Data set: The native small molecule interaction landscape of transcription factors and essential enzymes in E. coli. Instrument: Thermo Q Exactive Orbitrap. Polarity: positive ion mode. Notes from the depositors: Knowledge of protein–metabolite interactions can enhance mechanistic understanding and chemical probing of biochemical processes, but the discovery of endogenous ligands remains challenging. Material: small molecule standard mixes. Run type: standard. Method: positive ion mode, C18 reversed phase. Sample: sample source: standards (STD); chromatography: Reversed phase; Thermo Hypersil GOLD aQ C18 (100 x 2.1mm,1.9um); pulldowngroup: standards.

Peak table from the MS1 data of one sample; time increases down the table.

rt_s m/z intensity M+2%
289 335.125 9.0e4 -
289 261.222 4.0e4 -
289 275.200 3.5e4 -
290 200.201 3.3e5 -
290 335.257 5.7e4 -
290 333.279 4.0e4 -
290 660.309 2.9e4 -
291 150.027 2.1e5 -
291 191.086 1.6e5 -
291 363.112 1.6e5 -
291 181.050 1.6e5 -
291 377.089 6.7e4 -
291 406.108 6.5e4 -
291 420.087 6.4e4 -
291 324.216 5.0e4 -
291 369.055 4.2e4 -
292 401.141 7.6e4 -
292 367.264 6.9e4 -
292 341.209 6.1e4 -
292 383.204 6.1e4 -
292 325.147 6.0e4 -
292 270.316 3.8e4 -
292 173.133 3.6e4 -
292 239.179 3.6e4 -
293 271.227 2.0e5 -
293 285.243 2.0e5 -
293 301.237 1.8e5 -
293 296.259 1.6e5 -
293 293.209 1.6e5 -
293 315.253 1.5e5 -
293 287.222 1.1e5 -
293 233.154 1.0e5 -
293 341.141 9.3e4 -
293 271.206 9.1e4 -
293 214.253 6.7e4 -
293 371.188 5.8e4 -
293 373.167 5.4e4 -
293 225.222 5.3e4 -
293 213.233 4.5e4 -
293 311.167 4.0e4 -
293 208.883 2.9e4 -
294 280.264 1.7e5 -
294 273.185 7.2e4 -
294 395.260 3.1e4 -
294 217.195 2.8e4 -
294 224.952 2.8e4 -
295 299.062 2.3e5 -
295 297.083 2.0e5 -
295 219.175 1.4e5 -
295 200.238 1.1e5 -
295 372.275 9.3e4 -
295 313.078 5.2e4 -
295 394.257 4.9e4 -
295 221.118 4.5e4 -
295 299.164 4.4e4 -
295 300.061 4.4e4 -
295 241.038 3.5e4 -
295 203.107 3.3e4 -
296 395.241 1.9e5 -
296 355.249 1.6e5 -
296 399.251 1.2e5 -
296 373.259 1.2e5 -
296 427.179 1.1e5 -
296 315.157 6.3e4 -
296 387.275 6.2e4 -
296 395.279 3.6e4 -
296 393.100 3.3e4 -
298 309.152 4.8e4 -
298 219.211 3.7e4 -
298 405.264 3.3e4 -
298 405.300 3.0e4 -
299 431.316 7.6e4 -
299 429.301 4.9e4 -
300 191.143 3.6e5 -
300 206.167 2.4e5 -
300 351.941 3.4e4 -
300 256.235 2.9e4 -
301 519.145 3.6e5 -
301 237.960 4.6e4 -
301 297.205 4.6e4 -
301 339.289 4.5e4 -
301 349.274 4.2e4 -
301 261.185 3.7e4 -
301 205.123 3.2e4 -
301 177.993 3.1e4 -
302 317.212 3.2e5 -
302 257.211 7.5e4 -
302 463.305 3.3e4 -
302 269.175 3.0e4 -
303 310.238 1.7e5 -
303 181.086 1.0e5 -
303 311.240 7.7e4 -
303 253.195 4.8e4 -
303 339.195 3.9e4 -
304 299.201 1.9e5 -
305 351.251 2.1e5 -
305 357.300 1.1e5 -
305 383.188 8.4e4 -
305 257.151 8.2e4 -
305 252.196 7.1e4 -
305 267.175 6.0e4 -
305 401.199 4.5e4 -
305 247.227 4.4e4 -
305 392.473 3.7e4 -
306 293.248 6.5e4 -
308 243.138 1.6e5 -
308 323.220 1.2e5 -
308 315.253 1.1e5 -
308 214.217 4.7e4 -
308 341.141 3.2e4 -
309 387.147 2.0e5 -
309 258.243 1.7e5 -
309 304.249 1.2e5 -
309 271.275 8.0e4 -
309 240.232 5.0e4 -
310 287.222 1.7e5 -
310 358.197 1.7e5 -
310 369.264 5.4e4 -
311 403.233 2.6e5 -
311 425.215 2.2e5 -
311 329.160 1.2e5 -
311 226.159 7.8e4 -
311 235.206 6.6e4 -
311 409.257 6.0e4 -
311 411.290 4.1e4 -
311 245.175 3.1e4 -
311 225.132 3.1e4 -
312 409.295 4.8e4 -
312 352.441 3.4e4 -
313 298.274 4.8e4 -
313 377.957 3.7e4 -
314 341.209 2.6e5 -
314 273.222 2.0e5 -
314 336.253 1.3e5 -
314 337.256 1.3e5 -
314 304.300 1.2e5 -
314 419.152 1.0e5 -
314 264.196 5.5e4 -
314 245.226 4.7e4 -
314 445.295 4.1e4 -
315 226.952 2.6e5 -
315 255.211 1.4e5 -
315 430.914 5.9e4 -
315 158.964 5.4e4 -
315 329.211 4.8e4 -
315 214.217 3.6e4 -
315 390.285 3.5e4 -
316 365.268 1.2e5 -
316 261.185 8.8e4 -
316 383.296 7.3e4 -
316 423.309 6.5e4 -
316 308.295 4.2e4 -
316 397.203 4.1e4 -
317 343.304 6.7e4 -
317 324.290 5.7e4 -
317 365.305 5.2e4 -
317 409.331 5.1e4 -
317 347.295 5.0e4 -
317 431.316 4.0e4 -
317 316.285 3.3e4 -
317 383.316 3.2e4 -
319 352.939 5.6e4 -
319 489.228 5.5e4 -
319 397.332 4.8e4 -
319 413.306 4.2e4 -
319 363.221 4.2e4 -
319 385.203 2.9e4 -
321 273.115 6.6e4 -
321 287.131 6.1e4 -
323 299.258 1.5e5 -
323 337.235 1.5e5 -
323 329.269 1.1e5 -
323 383.279 7.6e4 -
323 369.173 5.2e4 -
323 281.051 4.3e4 -
323 269.230 4.1e4 -
323 373.098 3.7e4 -
323 356.070 3.7e4 -
323 253.253 3.5e4 -
323 256.235 3.1e4 -
324 794.433 1.8e5 -
324 311.295 1.4e5 -
324 423.273 1.1e5 -
324 443.241 9.5e4 -
324 421.259 9.0e4 -
324 379.320 6.8e4 -
324 401.290 6.7e4 -
324 415.306 3.8e4 -
325 318.301 3.7e5 -
325 323.257 9.2e4 -
325 228.269 3.6e4 -
325 351.941 3.1e4 -
325 231.175 3.0e4 -
326 361.237 6.3e4 -
326 437.326 3.4e4 -
326 401.232 3.3e4 -
327 225.043 2.2e5 -
327 335.096 1.3e5 -
327 241.038 1.1e5 -
327 239.059 9.5e4 -
327 227.022 8.4e4 -
327 224.063 8.0e4 -
327 225.061 6.4e4 -
327 399.215 6.2e4 -
327 238.078 6.0e4 -
328 251.047 2.6e5 -
328 327.272 2.3e5 -
328 458.348 7.0e4 -
328 459.272 6.2e4 -
328 397.294 5.0e4 -
328 371.327 4.7e4 -
328 351.290 4.1e4 -
328 441.321 3.7e4 -
328 224.951 2.9e4 -
328 363.178 2.9e4 -
328 463.304 2.8e4 -
329 450.321 1.4e5 -
329 422.290 1.2e5 -
329 243.174 1.1e5 -
329 507.205 1.1e5 -
329 505.189 9.7e4 -
329 502.374 8.6e4 -
329 452.338 7.8e4 -
329 546.401 7.4e4 -
329 590.427 6.1e4 -
329 634.453 6.0e4 -
329 269.138 3.6e4 -
330 395.315 5.1e4 -
330 285.279 4.5e4 -
330 436.235 3.5e4 -
332 298.347 3.4e4 -
332 249.222 2.9e4 -
333 226.952 2.6e5 -
333 258.279 1.9e5 -
333 303.232 8.4e4 -
333 363.289 5.7e4 -
334 167.034 1.1e5 -
334 283.282 3.4e4 -
335 250.086 7.9e4 -
335 232.076 7.4e4 -
335 211.206 4.9e4 -
335 415.321 3.2e4 -
336 285.243 2.2e5 -
336 429.319 1.9e5 -
336 325.236 1.4e5 -
336 385.294 1.2e5 -
336 473.345 1.2e5 -
336 380.337 8.7e4 -
336 381.337 6.7e4 -
336 303.253 4.9e4 -
336 561.397 4.5e4 -
336 299.295 3.4e4 -
337 424.363 3.4e5 -
337 600.469 3.0e5 -
337 644.495 2.1e5 -
337 428.249 1.6e5 -
337 351.251 1.3e5 -
337 688.521 1.3e5 -
337 343.284 1.1e5 -
337 732.548 7.5e4 -
337 517.371 7.4e4 -
337 407.336 7.4e4 -
337 285.225 4.7e4 -
337 451.363 4.3e4 -
337 282.251 3.8e4 -
337 399.274 3.6e4 -
337 205.123 3.1e4 -
338 393.298 2.7e5 -
338 349.310 8.2e4 -
338 335.294 7.8e4 -
338 639.165 5.8e4 -
338 425.235 5.8e4 -
338 437.288 4.3e4 -
338 254.248 3.4e4 -
338 197.081 3.4e4 -
339 437.363 5.5e4 -
339 503.149 5.1e4 -
339 285.290 4.3e4 -
339 449.325 4.3e4 -
339 247.206 4.2e4 -
339 225.112 2.9e4 -
339 313.957 2.8e4 -
340 430.914 7.7e4 -
340 362.927 7.1e4 -
340 336.326 6.5e4 -
340 419.235 5.4e4 -
340 249.258 3.1e4 -
341 428.337 1.3e5 -
341 301.216 7.5e4 -
341 497.278 6.1e4 -
341 451.341 5.4e4 -
341 463.340 4.1e4 -
341 173.133 3.6e4 -
341 413.217 3.4e4 -
342 275.258 1.3e5 -
342 319.284 8.3e4 -
342 242.248 8.2e4 -
342 393.336 4.9e4 -
342 289.252 4.5e4 -
342 421.294 3.8e4 -
342 507.368 3.7e4 -
342 387.327 3.2e4 -
343 715.197 2.1e5 -
343 341.268 8.6e4 -
343 286.274 7.8e4 -
343 352.321 4.1e4 -
343 247.169 2.9e4 -
344 405.264 3.4e5 -
344 267.232 6.1e4 -
345 420.332 1.5e5 -
345 425.288 1.2e5 -
345 361.254 4.5e4 -
345 283.246 4.1e4 -
347 171.138 1.1e5 -
347 562.359 3.5e4 -
348 407.314 1.6e5 -
348 381.280 1.5e5 -
348 737.230 1.4e5 -
348 682.364 1.1e5 -
348 695.359 8.9e4 -
348 465.357 7.5e4 -
348 668.348 7.2e4 -
348 363.325 7.1e4 -
348 491.371 5.1e4 -
348 322.952 4.1e4 -
348 390.976 3.6e4 -
349 372.101 8.6e4 -
349 257.190 8.3e4 -
349 373.098 5.5e4 -
349 407.352 5.4e4 -
349 299.241 4.8e4 -
349 356.069 3.9e4 -
350 315.253 2.0e5 -
350 576.375 1.0e5 -
350 413.290 7.9e4 -
350 581.330 5.2e4 -
350 226.180 3.3e4 -
350 425.215 3.0e4 -
351 357.299 1.0e5 -
351 377.229 6.2e4 -
351 405.285 4.8e4 -
351 335.221 4.3e4 -
351 273.206 3.6e4 -
351 354.291 3.5e4 -
351 177.091 3.0e4 -
352 399.308 2.2e5 -
352 280.264 1.9e5 -
352 355.283 1.5e5 -
352 365.268 1.5e5 -
352 283.175 9.9e4 -
352 575.413 8.0e4 -
352 619.439 5.8e4 -
352 389.341 5.5e4 -
352 790.589 4.2e4 -
352 313.957 3.7e4 -
352 419.352 3.6e4 -
352 778.948 3.6e4 -
352 352.440 3.5e4 -
352 765.931 3.4e4 -
353 443.335 3.6e5 -
353 658.510 3.2e5 -
353 394.353 2.5e5 -
353 487.361 2.2e5 -
353 702.537 2.0e5 -
353 377.326 1.8e5 -
353 340.275 1.4e5 -
353 531.387 1.2e5 -
353 746.563 1.1e5 -
353 311.257 7.5e4 -
353 350.327 7.0e4 -
353 327.202 6.0e4 -
353 333.300 5.3e4 -
353 313.256 4.3e4 -
353 219.211 4.0e4 -
354 403.248 2.3e5 -
354 421.352 1.3e5 -
354 465.379 7.2e4 -
354 789.720 6.9e4 -
354 457.258 6.4e4 -
354 371.228 6.1e4 -
354 253.253 5.0e4 -
354 509.405 4.2e4 -
354 507.404 3.5e4 -
354 505.387 3.4e4 -
355 423.347 4.0e4 -
355 411.310 3.6e4 -
356 338.342 2.0e5 -
356 300.290 8.1e4 -
356 259.242 6.7e4 -
356 419.301 6.1e4 -
356 433.367 5.1e4 -
356 424.310 5.0e4 -
356 251.237 4.7e4 -
356 463.378 3.2e4 -
357 335.237 6.7e4 -
357 287.237 4.5e4 -
357 372.301 3.3e4 -
358 281.051 3.2e5 -
358 313.077 2.2e5 -
358 409.115 1.8e5 -
